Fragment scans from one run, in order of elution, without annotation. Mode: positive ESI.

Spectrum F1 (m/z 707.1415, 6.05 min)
179.1386/286  208.8925/218  223.0641/256  226.0401/263  240.8999/226  298.0662/256  303.9844/263  310.0831/241  323.2532/263  355.0707/1000  355.1370/286  357.0657/564  359.0617/384  371.0950/301  376.7839/233  446.0186/301  446.7319/233  455.0422/241  472.9064/271  536.4487/226  561.7332/263  618.4634/331

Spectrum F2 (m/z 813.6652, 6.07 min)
184.0738/1000  185.0791/49  809.6592/23  810.6412/20

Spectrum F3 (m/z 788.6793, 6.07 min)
80.9485/33  166.0623/43  184.0732/1000  185.0764/33  190.9006/42  240.8664/30  259.1247/45  284.8167/50  342.7700/61  402.7352/29  429.2878/32  453.7345/31  470.6564/37  525.8136/28  560.5088/29  576.6863/36  618.5577/28  656.9946/41  674.6071/28  784.8861/28  786.5889/89  788.6733/101

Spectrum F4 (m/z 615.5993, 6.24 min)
117.9568/444  165.0171/555  212.9209/508  216.9292/413  242.8530/540  243.1397/460  271.0345/619  281.8383/413  285.8179/698  291.0032/508  357.0669/476  426.7247/571  485.2391/429  540.0038/1000  545.0394/650  545.8043/587  553.2589/682  558.0178/555  601.5958/429  612.4045/666  613.3450/444  613.4293/540

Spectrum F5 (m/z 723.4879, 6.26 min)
140.0719/20  206.8960/21  269.1104/29  342.7382/22  442.8754/22  479.6577/23  495.2688/34  546.6726/32  551.3425/50  553.6610/23  607.3892/86  608.3975/65  663.4471/182  664.4589/112  685.4339/1000  685.9279/35  686.4397/390  687.4343/27  703.4455/26

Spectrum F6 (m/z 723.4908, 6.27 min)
439.1968/49  440.2105/21  495.2712/41  496.2653/53  551.3334/32  607.3905/55  663.4553/145  664.4560/130  665.4506/32  685.4379/1000  686.4400/341  687.4371/67  703.4673/23

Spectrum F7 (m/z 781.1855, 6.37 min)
184.0700/46  203.0643/40  207.0308/34  284.8151/63  299.0600/42  342.0230/52  356.0735/80  359.0204/38  371.0969/45  372.1160/73  373.1023/57  400.7122/64  446.1054/45  447.1305/68  495.2602/43  505.1029/34  527.3558/43  569.1423/41  610.9037/35  613.3138/37  663.4642/58  781.1845/1000

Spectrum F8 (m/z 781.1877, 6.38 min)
80.9454/51  269.0125/36  278.8138/29  281.0424/34  282.0394/32  284.8170/58  285.0134/49  299.0622/33  300.0663/40  355.0612/61  357.0641/42  359.0335/36  371.1032/98  373.1060/45  374.0944/32  429.0827/48  431.0989/31  445.1209/55  446.1256/37  447.1175/46  505.1042/31  781.1894/1000

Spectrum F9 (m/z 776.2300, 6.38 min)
167.0536/165  175.0323/180  223.0641/494  239.0958/236  281.0540/240  285.0128/281  297.0862/296  299.0660/367  341.0164/243  342.7774/221  355.0690/854  356.0728/517  357.0699/300  358.0699/172  359.0226/296  371.1020/1000  372.1036/562  373.0886/266  429.0955/360  430.0977/214  445.1179/401  446.1215/367

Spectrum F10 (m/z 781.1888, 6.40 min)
184.0738/76  191.0302/34  216.1017/39  223.0674/49  224.0706/37  226.0443/36  250.8572/35  341.0169/38  342.0181/46  355.0625/49  357.0674/43  371.1059/86  372.0892/50  373.1003/58  429.0957/39  430.1009/53  445.1190/45  446.1149/37  506.1059/54  625.0511/34  757.0034/35  781.1875/1000

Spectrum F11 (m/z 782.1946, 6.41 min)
116.0776/70  184.0735/114  190.9084/97  208.9139/54  223.0590/58  282.8232/88  286.0010/52  287.0105/59  296.1475/54  299.0691/74  301.0465/67  370.8938/58  371.1042/76  373.1005/92  403.7279/68  411.2316/65  431.1090/59  432.0937/63  445.1220/65  503.2126/68  567.5067/76  782.1916/1000

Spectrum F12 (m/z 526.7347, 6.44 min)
80.9478/90  90.9798/166  156.0015/66  179.1452/132  188.9048/118  190.9015/1000  208.9115/227  240.9258/90  244.9421/61  252.8713/59  263.8918/73  284.8122/59  294.8917/71  324.8086/104  328.7277/64  366.0586/69  367.0368/85  496.1454/66  508.1866/116  523.6069/104  524.4033/69  525.0148/83

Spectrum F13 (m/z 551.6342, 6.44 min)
82.9404/89  181.0811/65  181.9648/74  190.8981/107  206.9007/71  209.0793/101  216.9241/74  223.2044/86  226.9621/95  230.9886/77  281.8815/115  298.3492/74  323.1297/68  344.7685/80  384.8451/98  400.7303/74  437.1741/65  500.8191/133  511.1584/109  548.4450/80  548.6111/107  551.6315/1000

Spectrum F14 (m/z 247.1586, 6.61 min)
116.9512/31  118.9712/50  124.0864/1000  125.0906/181  148.0855/43  150.9438/60  158.9860/28  165.1138/81  189.1134/66  206.1459/86  220.8763/50

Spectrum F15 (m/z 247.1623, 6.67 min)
80.9135/40  80.9528/44  124.0865/1000  125.0927/116  165.1119/73  165.9640/46  166.1212/38  181.9751/40  217.8844/50  240.8793/34  247.1655/227

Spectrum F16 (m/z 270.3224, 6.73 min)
132.9859/293  187.2207/347  195.1418/320  254.2473/1000

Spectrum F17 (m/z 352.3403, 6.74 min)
80.9500/99  97.0998/102  101.0770/63  119.0899/180  146.1038/114  146.8118/63  147.1196/63  168.8952/120  175.1535/207  195.2129/105  213.0188/138  219.1969/129  233.0784/102  271.8510/78  273.1429/75  288.8556/84  296.8299/93  329.3212/1000  330.3281/144  331.3303/72  350.2726/75  352.3372/360

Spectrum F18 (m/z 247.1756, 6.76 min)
80.9488/397  117.9617/49  123.8432/61  124.0870/1000  124.9475/34  125.0907/193  165.1139/44  189.1130/103  206.1447/81

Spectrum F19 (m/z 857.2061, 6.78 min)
187.9976/55  203.0308/52  207.0253/57  216.1030/64  240.0877/47  243.0749/56  256.9675/62  315.2188/49  327.1095/49  355.0594/53  356.0675/85  371.0984/59  372.1055/48  373.1090/73  429.1006/49  433.1063/74  518.9792/52  679.5356/67  695.5438/47  853.3690/60  855.2070/1000  857.2075/746

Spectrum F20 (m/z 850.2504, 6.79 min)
167.0555/197  223.0664/704  267.0042/302  281.0514/251  285.0098/234  297.0826/145  299.0616/573  341.0275/151  355.0722/1000  356.0723/524  357.0695/211  371.1013/906  372.0992/444  373.1167/259  429.0903/433  430.0956/410  445.1172/567  446.1259/365  503.1036/145  519.1344/171  817.2180/142  850.2380/168

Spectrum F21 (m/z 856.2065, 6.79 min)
150.9330/67  168.0555/53  209.0138/52  218.9209/50  224.0644/105  251.1229/49  267.9720/70  281.0535/81  283.0393/61  284.0436/50  338.1169/67  355.0725/275  357.0678/82  371.0987/59  372.1178/52  373.0937/64  374.0932/74  447.1173/58  447.1453/52  448.1098/73  818.2211/77  856.2032/1000

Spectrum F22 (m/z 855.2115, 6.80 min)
223.0641/170  261.8915/78  283.0420/73  285.0074/88  299.0645/121  355.0476/72  355.0693/76  356.0723/89  356.7481/70  357.0718/145  358.0693/70  360.0273/78  371.1057/129  372.0985/131  373.1031/110  429.0877/107  430.1047/91  431.0891/78  517.8557/70  570.0911/73  589.7429/64  855.2056/1000

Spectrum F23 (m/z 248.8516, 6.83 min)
80.9485/127  82.9436/61  123.1188/51  124.0869/1000  125.0882/49  148.0852/72  165.1127/32  189.1112/104  216.0660/53  230.1323/78  247.1689/55  247.2455/78

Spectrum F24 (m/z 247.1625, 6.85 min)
80.9474/230  83.0642/35  90.9804/23  124.0648/24  124.0874/1000  125.0922/161  148.0848/27  150.0636/39  179.1015/29  194.8672/56  204.8599/48  206.1394/73  247.1657/144

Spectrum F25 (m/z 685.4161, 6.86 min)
132.0861/698  138.0853/814  140.0670/837  153.9803/721  190.9019/976  288.8391/721  299.1003/1000  310.9130/581  349.8411/674  354.8963/767  359.1008/605  411.3168/814  416.7722/698  457.8053/674  467.9028/605  515.2720/814  516.9438/698  522.7713/744  553.6979/744  578.8804/698  582.9601/651  683.4064/628

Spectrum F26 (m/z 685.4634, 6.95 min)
181.0879/647  196.8702/706  198.8665/549  210.0801/608  254.8254/510  291.9278/687  294.8854/687  307.8637/725  316.1201/549  351.2202/510  354.7130/529  358.8109/510  382.7652/569  413.9267/647  454.7303/725  505.9674/902  555.1342/510  618.2454/647  633.2499/510  644.2952/549  669.3992/784  683.4244/1000

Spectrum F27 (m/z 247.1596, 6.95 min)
80.9462/152  119.0868/57  124.0872/1000  125.0926/64  135.9723/31  148.0902/35  194.8808/29  206.1381/32  240.8786/47

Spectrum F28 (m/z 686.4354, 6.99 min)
132.9860/89  190.9031/140  193.2106/113  208.8927/147  229.8484/82  231.0651/133  265.9638/85  270.8618/102  320.6826/96  356.8265/85  365.7927/154  434.8762/133  438.8713/109  450.9811/109  518.0516/109  629.5527/85  644.0285/75  651.3223/85  651.4072/143  673.0546/89  684.4415/184  686.4356/1000

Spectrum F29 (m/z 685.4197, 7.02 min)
136.0467/773  175.0351/1000  180.0398/727  183.8695/909  196.8670/614  206.8949/659  209.8716/636  217.1941/659  218.9131/636  251.1722/727  350.9648/909  387.0258/704  429.1748/727  448.9858/727  458.3702/796  476.7428/682  481.2547/977  503.1560/887  598.5181/818  641.8337/909  644.9900/750  660.9924/704

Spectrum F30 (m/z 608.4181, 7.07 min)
158.9666/71  176.9467/133  190.9007/151  196.8734/80  216.9156/105  251.1420/83  283.2505/89  308.2910/127  317.0603/62  318.0125/71  321.8967/74  395.8893/102  406.8398/105  442.9837/105  482.9980/99  493.2544/83  528.9747/62  592.0838/77  592.4104/74  605.4143/194  605.6123/142  608.4225/1000

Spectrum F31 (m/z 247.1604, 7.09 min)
80.9481/189  82.9443/79  124.0573/55  124.0866/1000  125.0839/122  129.9852/73  148.0860/93  149.0809/57  165.1130/45  165.9199/71  206.1457/91  215.8931/49  223.8926/59

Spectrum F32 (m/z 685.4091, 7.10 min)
181.9518/609  271.8624/543  289.1220/739  296.7736/500  344.7955/500  355.0559/587  369.1223/522  373.1394/587  374.8413/1000  387.8983/543  397.0207/522  429.0954/631  431.0880/522  446.1253/587  461.3268/500  468.7208/543  488.6679/652  601.1913/478  603.2755/543  683.3033/500  683.4328/978  683.6392/695

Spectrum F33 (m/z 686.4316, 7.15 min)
162.9061/106  190.9039/303  224.0552/76  254.9782/79  281.8408/94  284.8206/100  284.9140/106  284.9583/94  322.2410/79  341.0197/109  342.9874/100  367.3332/82  383.1644/103  407.0568/115  429.0737/85  569.3834/115  683.2169/76  683.4611/103  683.5139/103  684.2099/94  684.3501/97  686.4359/1000

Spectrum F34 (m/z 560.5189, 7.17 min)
80.9487/338  129.9880/624  148.9340/273  165.0905/260  216.9208/338  222.8452/429  225.8477/403  282.2789/597  307.1174/299  310.2962/338  311.0052/286  337.2261/403  389.9163/273  415.8576/390  436.8265/312  496.8206/312  557.3686/312  557.4522/559  558.3724/364  560.5211/1000

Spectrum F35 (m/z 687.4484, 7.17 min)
176.0299/49  177.1099/44  178.0225/44  208.9030/54  222.9779/49  233.0095/35  285.8104/45  342.0126/48  344.0085/44  394.0124/37  408.7693/44  429.0928/52  431.0979/46  515.0037/41  569.3004/35  570.3959/39  620.3361/39  683.6269/55  684.5295/41  685.4356/1000  685.6255/58  687.4415/154

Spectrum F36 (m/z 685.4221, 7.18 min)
198.8623/1000  210.8885/737  218.9199/711  219.0082/789  225.0414/921  259.1814/868  283.8417/842  315.1913/684  343.0699/711  343.7607/868  354.1923/921  373.0847/789  373.9394/737  374.8346/789  400.7263/895  426.9235/789  439.4814/895  500.0418/789  511.3697/842  520.0089/921  569.3926/789  572.8245/711

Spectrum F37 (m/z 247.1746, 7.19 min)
80.9473/36  124.0877/1000  125.0608/48  125.0903/194  165.1143/23  189.1097/32  202.9770/27  206.1368/28

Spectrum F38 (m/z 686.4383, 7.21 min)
127.0699/55  190.8936/56  191.0684/41  236.0620/60  250.1910/58  256.2600/68  317.2048/44  348.8034/61  348.9118/41  354.8152/49  372.8972/46  384.0080/82  390.0170/43  440.2176/43  443.1682/56  552.8749/73  570.3999/48  651.3869/49  671.5035/51  683.2726/53  683.4175/43  686.4447/1000

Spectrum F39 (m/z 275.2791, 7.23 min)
97.0661/231  146.0582/278  160.0348/361  213.9891/407  272.7929/157  275.2795/1000

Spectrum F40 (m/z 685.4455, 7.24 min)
80.9317/714  132.9905/653  157.0944/714  191.8929/714  225.0411/673  290.9432/571  342.1440/612  391.9778/530  397.3507/673  404.3273/796  431.2121/673  437.1943/1000  452.0250/673  456.2488/714  518.4314/551  532.9426/673  553.3349/592  569.3735/633  622.9771/592  641.6096/612  646.9957/551  647.6711/571

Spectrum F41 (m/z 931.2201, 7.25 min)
190.8984/82  215.1257/82  226.9529/111  281.0472/131  301.0611/147  315.9373/154  341.0407/88  343.0140/95  355.0714/248  357.0712/91  374.1008/85  384.7971/82  429.2322/105  450.0980/91  490.9601/118  549.7971/101  591.9823/82  705.0052/105  862.2728/101  914.3305/105  929.2223/1000  931.2151/608

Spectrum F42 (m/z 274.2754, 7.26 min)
80.9488/100  115.0876/100  135.0048/95  234.8531/92  256.2559/55  257.2652/100  258.1660/80  274.2725/1000

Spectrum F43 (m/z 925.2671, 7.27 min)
209.0302/102  217.0786/112  223.0615/204  256.9124/107  299.0615/410  342.0137/180  355.0701/1000  356.0735/345  360.0328/138  371.0583/133  371.1027/684  372.1062/470  372.1573/104  373.0953/436  429.0854/300  430.0887/120  431.0807/162  445.1234/517  446.1302/128  503.1078/201  537.1647/144  889.2347/183

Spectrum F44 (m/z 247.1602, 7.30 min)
124.0882/1000  125.0905/107  165.1057/97  201.1483/64  206.1466/45  241.9546/64

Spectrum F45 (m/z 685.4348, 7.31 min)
107.9626/88  117.9601/120  146.9370/97  156.9508/117  176.0610/65  184.8883/252  207.0094/73  225.0452/88  237.0004/73  245.1346/79  406.9543/126  412.0316/100  466.9958/106  506.1270/85  518.8845/73  546.0161/73  634.6534/65  640.9982/79  654.8943/111  683.3749/135  683.4601/109  685.4316/1000

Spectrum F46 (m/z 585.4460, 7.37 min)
80.9503/224  82.9442/131  175.0124/109  213.0101/105  226.9494/77  246.0804/105  256.8175/118  268.8656/102  282.2929/112  301.9099/128  302.9319/89  318.7757/115  345.0299/89  353.1420/86  359.0653/147  370.8112/156  420.9860/80  464.7437/109  515.0292/121  529.4103/128  583.4150/156  585.4482/1000

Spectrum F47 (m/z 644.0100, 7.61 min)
179.8409/95  251.8000/90  269.8231/57  293.8997/87  320.8268/104  396.8693/65  400.8041/65  451.7090/90  456.9843/90  462.2304/55  560.3090/101  572.0944/84  581.6511/134  597.6943/55  601.6548/79  644.0080/1000

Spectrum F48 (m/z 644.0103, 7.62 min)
84.9592/104  172.8622/80  190.8598/74  193.1157/147  206.9186/101  318.7885/83  429.7497/83  429.7837/120  461.1522/110  466.7823/110  477.0930/138  494.1803/117  511.2209/101  516.7925/110  552.6574/101  554.1483/77  558.6199/77  562.0098/147  578.7111/120  625.6766/135  636.5985/123  644.0183/1000

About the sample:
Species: Homo sapiens
MS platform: maXis
Preparation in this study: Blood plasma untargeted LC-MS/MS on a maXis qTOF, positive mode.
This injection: method: LC-MS/MS positive mode maXis; material: blood plasma; treatment: probe drugs (omeprazole, dextromethorphan, caffeine, midazolam); clinical group: before antibiotics; time: 005 min after dosing
Dataset: INN - Drug Metabolism Blood
